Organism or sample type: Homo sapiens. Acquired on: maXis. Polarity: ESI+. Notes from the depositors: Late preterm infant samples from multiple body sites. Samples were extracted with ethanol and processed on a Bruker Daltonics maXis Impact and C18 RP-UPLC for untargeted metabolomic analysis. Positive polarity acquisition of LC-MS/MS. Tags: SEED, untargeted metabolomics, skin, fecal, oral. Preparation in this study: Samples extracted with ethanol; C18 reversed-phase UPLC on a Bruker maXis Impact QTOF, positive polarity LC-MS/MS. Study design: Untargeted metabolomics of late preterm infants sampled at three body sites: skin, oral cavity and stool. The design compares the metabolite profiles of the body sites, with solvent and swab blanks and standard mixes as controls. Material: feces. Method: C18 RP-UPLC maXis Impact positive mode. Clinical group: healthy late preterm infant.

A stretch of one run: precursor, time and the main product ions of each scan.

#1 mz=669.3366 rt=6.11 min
mass/charge	Intensity
246.987	0.11
267.055	0.06
337.110	0.12
338.112	0.08
353.082	0.06
355.219	0.11
371.216	0.05
373.171	0.05
373.228	1.00
374.233	0.23
389.101	0.06
389.213	0.05
391.236	0.35
392.241	0.07
622.034	0.26
669.339	0.15

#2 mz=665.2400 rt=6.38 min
mass/charge	Intensity
246.977	0.05
337.107	0.92
338.112	0.16
351.121	1.00
352.125	0.24
353.081	0.06
371.215	0.07
622.027	0.16
663.352	0.05
663.425	0.07

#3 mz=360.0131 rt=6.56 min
mass/charge	Intensity
105.035	0.80
106.037	0.10
163.076	1.00
164.082	0.11
197.013	0.04
357.265	0.29
358.260	0.05

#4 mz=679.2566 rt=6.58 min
mass/charge	Intensity
337.106	1.00
338.109	0.21
339.113	0.03
365.138	0.66
366.141	0.14

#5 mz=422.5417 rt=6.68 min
mass/charge	Intensity
131.002	1.00
134.987	0.32
149.012	0.90
167.023	0.67
180.991	0.86
319.203	0.28
337.210	0.33

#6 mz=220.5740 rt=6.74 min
mass/charge	Intensity
56.968	0.04
77.042	0.07
95.051	0.12
105.035	1.00
106.036	0.05
150.985	0.11
151.991	0.04
160.992	0.17
179.002	0.31
184.008	0.06
197.012	0.51
198.019	0.05
202.125	0.04
203.128	0.05
214.994	0.04
215.024	0.76
216.027	0.13
219.018	0.04

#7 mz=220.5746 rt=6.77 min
mass/charge	Intensity
77.041	0.16
95.050	0.17
105.035	1.00
106.038	0.11
149.012	0.06
150.984	0.15
160.994	0.10
168.995	0.09
179.003	0.36
197.014	0.92
215.024	0.75
216.030	0.06

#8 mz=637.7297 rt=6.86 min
mass/charge	Intensity
89.063	0.10
133.087	0.22
134.092	0.06
144.078	0.16
165.092	0.11
166.091	0.17
175.100	0.08
177.114	0.25
188.107	0.06
232.138	0.10
247.203	0.15
291.236	0.13
319.193	0.11
320.206	0.15
337.107	0.34
337.207	1.00
338.211	0.23
343.221	0.07
355.220	0.33
356.224	0.06
365.140	0.07
373.225	0.07
407.204	0.18
408.219	0.06
427.353	0.07
451.223	0.06
452.233	0.09
495.254	0.09
635.435	0.09

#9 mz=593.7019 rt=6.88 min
mass/charge	Intensity
85.102	0.17
89.061	1.00
102.070	0.21
121.065	0.29
124.081	0.17
133.087	0.92
134.089	0.15
144.078	0.62
147.082	0.22
166.092	0.40
177.114	0.57
188.106	0.15
221.140	0.26
247.205	0.40
287.147	0.18
291.234	0.26
311.205	0.21
337.102	0.24
363.183	0.23
407.206	0.51
408.209	0.20
451.232	0.53
495.257	0.44

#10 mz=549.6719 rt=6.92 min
mass/charge	Intensity
80.059	0.11
89.061	0.56
102.068	0.19
121.067	0.35
124.082	0.16
133.086	0.59
144.078	0.11
147.082	0.21
166.092	0.22
177.113	0.43
221.134	0.16
247.209	0.28
291.236	0.17
337.106	1.00
337.208	0.28
338.107	0.16
363.186	0.22
407.206	0.35
451.233	0.40
452.238	0.13
457.197	0.19
475.202	0.27
476.209	0.13
495.258	0.18
535.314	0.12

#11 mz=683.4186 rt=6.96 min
mass/charge	Intensity
85.103	0.01
87.046	0.01
89.062	0.05
102.069	0.01
121.065	0.03
131.071	0.01
133.087	0.11
144.078	0.05
147.082	0.02
149.095	0.02
155.101	0.01
165.094	0.01
166.090	0.04
177.113	0.04
188.105	0.01
221.138	0.02
225.128	0.01
232.132	0.01
247.207	0.05
248.210	0.02
291.233	0.04
292.237	0.01
337.106	0.07
338.112	0.05
363.181	0.01
365.138	0.11
366.143	0.12
367.145	0.03
407.203	0.03
451.235	0.02
495.259	0.02
680.403	0.05
680.911	0.04
681.411	0.03
681.906	0.01
683.413	1.00

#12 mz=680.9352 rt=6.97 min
mass/charge	Intensity
89.062	0.06
121.066	0.03
133.087	0.16
144.077	0.04
147.080	0.03
165.091	0.04
177.114	0.05
247.206	0.08
291.232	0.06
337.106	0.47
338.110	0.08
339.112	0.03
365.138	1.00
366.141	0.18
367.145	0.04

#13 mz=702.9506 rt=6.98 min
mass/charge	Intensity
87.044	0.16
89.062	0.59
102.070	0.11
117.092	0.13
121.067	0.24
122.069	0.11
124.083	0.14
133.087	0.80
144.078	0.41
147.084	0.17
165.093	0.24
166.094	0.22
177.112	0.50
178.115	0.13
184.078	0.10
188.105	0.19
209.120	0.10
221.134	0.13
225.131	0.14
232.131	0.11
247.208	0.72
248.211	0.21
291.231	0.41
337.108	0.12
363.173	0.13
365.138	1.00
407.056	0.43
407.207	0.25
408.061	0.14
409.059	0.20
451.231	0.38
495.256	0.28
639.386	0.14
647.380	0.10

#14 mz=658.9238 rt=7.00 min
mass/charge	Intensity
89.060	0.74
121.065	0.36
133.086	1.00
144.078	0.40
165.091	0.33
166.091	0.20
177.112	0.27
188.103	0.25
232.132	0.21
247.206	0.68
291.232	0.58
292.235	0.18
337.105	0.25
365.138	0.36
451.230	0.21
495.267	0.28

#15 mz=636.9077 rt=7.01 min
mass/charge	Intensity
89.062	0.54
121.064	0.24
124.081	0.20
133.087	0.84
134.091	0.16
144.079	0.32
147.082	0.20
149.094	0.26
165.093	0.17
166.093	0.41
177.114	0.65
188.103	0.15
232.141	0.18
247.205	0.53
291.233	0.32
292.236	0.15
337.106	1.00
338.112	0.31
407.208	0.31
451.235	0.40
495.260	0.22
633.421	0.31
634.419	0.20

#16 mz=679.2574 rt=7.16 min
mass/charge	Intensity
337.108	0.50
338.109	0.08
365.138	1.00
366.142	0.19
367.145	0.03

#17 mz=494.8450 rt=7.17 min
mass/charge	Intensity
89.060	0.89
105.033	0.86
133.086	1.00
149.061	0.80
371.208	0.93

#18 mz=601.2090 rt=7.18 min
mass/charge	Intensity
105.034	0.02
133.086	0.02
233.081	0.14
234.081	0.02
261.107	0.02
365.140	0.02
381.096	0.20
382.099	0.05
383.104	0.03
407.057	0.03
479.170	0.05
480.167	0.02
601.207	1.00

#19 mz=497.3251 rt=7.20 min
mass/charge	Intensity
105.037	0.08
133.085	0.06
433.192	0.07
494.315	0.16
494.809	0.07
497.322	1.00

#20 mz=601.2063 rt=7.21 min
mass/charge	Intensity
89.062	0.03
133.086	0.05
149.060	0.03
163.078	0.02
233.080	0.13
261.108	0.02
337.103	0.02
365.134	0.04
381.095	0.20
382.102	0.04
407.054	0.02
415.256	0.02
421.125	0.03
479.169	0.16
480.179	0.04
601.208	1.00

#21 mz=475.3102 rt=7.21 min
mass/charge	Intensity
89.061	0.10
221.147	0.06
472.301	0.28
472.800	0.16
473.351	0.24
475.311	1.00

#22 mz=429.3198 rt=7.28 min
mass/charge	Intensity
105.033	0.08
133.087	0.06
179.000	0.06
215.023	0.06
233.070	0.04
317.169	0.04
335.189	0.11
407.053	0.06
429.321	1.00

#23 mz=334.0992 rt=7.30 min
mass/charge	Intensity
105.035	0.41
106.037	0.05
149.061	1.00
150.065	0.15
179.004	0.06
197.012	0.03
215.023	0.12

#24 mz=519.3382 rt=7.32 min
mass/charge	Intensity
133.087	0.07
144.079	0.04
251.085	0.06
333.197	0.06
335.188	0.05
516.326	0.19
516.825	0.18
517.374	0.42
519.338	1.00

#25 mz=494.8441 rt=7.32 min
mass/charge	Intensity
89.059	0.57
133.085	0.82
144.080	0.95
177.113	1.00
285.069	0.41
333.190	0.46

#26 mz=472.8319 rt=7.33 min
mass/charge	Intensity
133.086	0.95
149.060	0.53
177.113	1.00

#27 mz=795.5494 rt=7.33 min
mass/charge	Intensity
792.585	0.02
795.548	1.00

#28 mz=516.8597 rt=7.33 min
mass/charge	Intensity
89.063	0.76
133.086	1.00
177.119	0.65
197.014	0.70
449.166	0.51

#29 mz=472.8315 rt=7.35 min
mass/charge	Intensity
133.086	1.00
197.012	0.55
337.105	0.61
450.789	0.51

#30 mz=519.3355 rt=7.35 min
mass/charge	Intensity
89.060	0.04
133.087	0.04
177.116	0.04
494.312	0.04
516.333	0.07
516.832	0.05
517.374	1.00
519.335	0.57

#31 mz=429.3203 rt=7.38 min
mass/charge	Intensity
85.031	0.07
105.035	0.06
149.018	0.04
149.060	0.05
197.015	0.07
215.022	0.09
251.084	0.07
277.097	0.05
285.076	0.05
367.286	0.04
426.361	0.09
427.365	0.04
429.321	1.00

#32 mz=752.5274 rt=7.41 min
mass/charge	Intensity
751.247	0.01
751.347	0.01
751.524	1.00
752.041	0.01
752.363	0.01
752.525	0.36

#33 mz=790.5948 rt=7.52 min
mass/charge	Intensity
89.059	0.41
133.087	1.00
175.095	0.21
177.113	0.61
183.212	0.25
184.075	0.58
337.111	0.38
389.054	0.26
407.057	0.51
409.050	0.34
445.237	0.91
790.594	0.40

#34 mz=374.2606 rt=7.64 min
mass/charge	Intensity
81.073	0.07
93.073	0.04
95.087	0.08
109.100	0.06
121.100	0.04
123.116	0.04
131.002	0.29
149.014	0.20
163.148	0.04
167.023	0.19
175.148	0.04
197.119	0.04
263.237	0.05
319.196	0.17
320.200	0.05
337.207	1.00
338.208	0.19
341.204	0.03
355.215	0.13

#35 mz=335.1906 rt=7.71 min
mass/charge	Intensity
105.034	0.40
106.035	0.15
131.001	0.21
149.010	0.18
149.061	1.00
150.062	0.73
155.001	0.13
156.997	0.14
168.994	0.17
189.004	0.23
197.014	0.21
215.021	0.18
281.093	0.13
317.177	0.16
333.149	0.40
335.187	0.30

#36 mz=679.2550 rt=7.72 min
mass/charge	Intensity
337.106	0.52
338.108	0.09
365.138	1.00
366.143	0.19
367.144	0.04
677.485	0.04

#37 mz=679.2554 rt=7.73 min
mass/charge	Intensity
337.105	0.53
338.110	0.10
365.138	1.00
366.140	0.19
677.481	0.04

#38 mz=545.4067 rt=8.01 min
mass/charge	Intensity
105.034	0.08
233.080	0.07
337.108	0.30
494.013	0.05
545.406	1.00

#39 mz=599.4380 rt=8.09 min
mass/charge	Intensity
319.197	0.15
320.198	0.06
337.104	0.05
337.206	1.00
338.210	0.24
339.218	0.07
355.217	0.15
356.226	0.05

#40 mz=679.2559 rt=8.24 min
mass/charge	Intensity
337.106	0.49
338.111	0.09
365.138	1.00
366.143	0.19
